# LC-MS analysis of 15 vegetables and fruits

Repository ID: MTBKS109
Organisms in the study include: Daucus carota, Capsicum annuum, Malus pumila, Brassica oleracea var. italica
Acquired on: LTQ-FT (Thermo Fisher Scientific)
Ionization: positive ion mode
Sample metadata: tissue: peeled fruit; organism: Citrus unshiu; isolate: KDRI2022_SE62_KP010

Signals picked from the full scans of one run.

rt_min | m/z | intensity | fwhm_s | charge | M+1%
33.01 | 254.102 | 1.2e4 | 35 | - | -
33.06 | 413.141 | 8.7e4 | 28 | 1 | 22
33.06 | 448.194 | 5.2e4 | 19 | - | -
33.06 | 390.187 | 2.6e4 | 14 | - | -
33.06 | 360.147 | 2.5e4 | 43 | - | -
33.06 | 360.213 | 2.4e4 | 28 | - | -
33.13 | 502.213 | 6.8e4 | 23 | - | -
33.13 | 263.142 | 4.6e4 | 14 | - | -
33.13 | 295.165 | 2.9e4 | 28 | - | -
33.13 | 332.217 | 2.0e4 | 16 | - | -
33.13 | 294.262 | 1.1e4 | 64 | - | -
33.20 | 332.182 | 3.8e4 | 43 | - | -
33.20 | 624.229 | 3.6e4 | 24 | - | -
33.20 | 307.102 | 3.2e4 | 19 | - | -
33.20 | 429.270 | 1.6e4 | 23 | - | -
33.28 | 212.092 | 1.6e4 | 61 | - | -
33.28 | 357.212 | 1.6e4 | 47 | - | -
33.34 | 959.681 | 2.7e4 | 118 | - | -
33.34 | 248.112 | 1.6e4 | 249 | - | -
33.47 | 302.207 | 6.1e4 | 30 | - | -
33.47 | 441.152 | 3.8e4 | 18 | - | -
33.47 | 612.132 | 2.4e4 | 18 | - | -
33.53 | 374.228 | 4.0e4 | 22 | - | -
33.53 | 596.158 | 3.2e4 | 22 | - | -
33.53 | 385.185 | 3.1e4 | 15 | - | -
33.53 | 448.253 | 3.0e4 | 15 | - | -
33.53 | 267.133 | 2.2e4 | 22 | - | -
33.53 | 207.159 | 8.7e3 | 35 | - | -
33.59 | 645.345 | 5.0e4 | 15 | - | -
33.59 | 364.269 | 2.5e4 | 19 | - | -
33.59 | 237.123 | 2.2e4 | 19 | - | -
33.72 | 268.081 | 7.7e4 | 39 | - | -
33.79 | 345.131 | 3.5e4 | 21 | - | -
33.86 | 749.413 | 1.5e4 | 38 | - | -
33.93 | 535.192 | 7.4e4 | 17 | - | -
33.93 | 316.223 | 5.7e4 | 17 | - | -
34.01 | 295.165 | 8.5e4 | 25 | - | -
34.01 | 546.211 | 3.7e4 | 29 | - | -
34.07 | 675.749 | 1.1e5 | 47 | - | -
34.07 | 614.281 | 6.6e4 | 39 | - | -
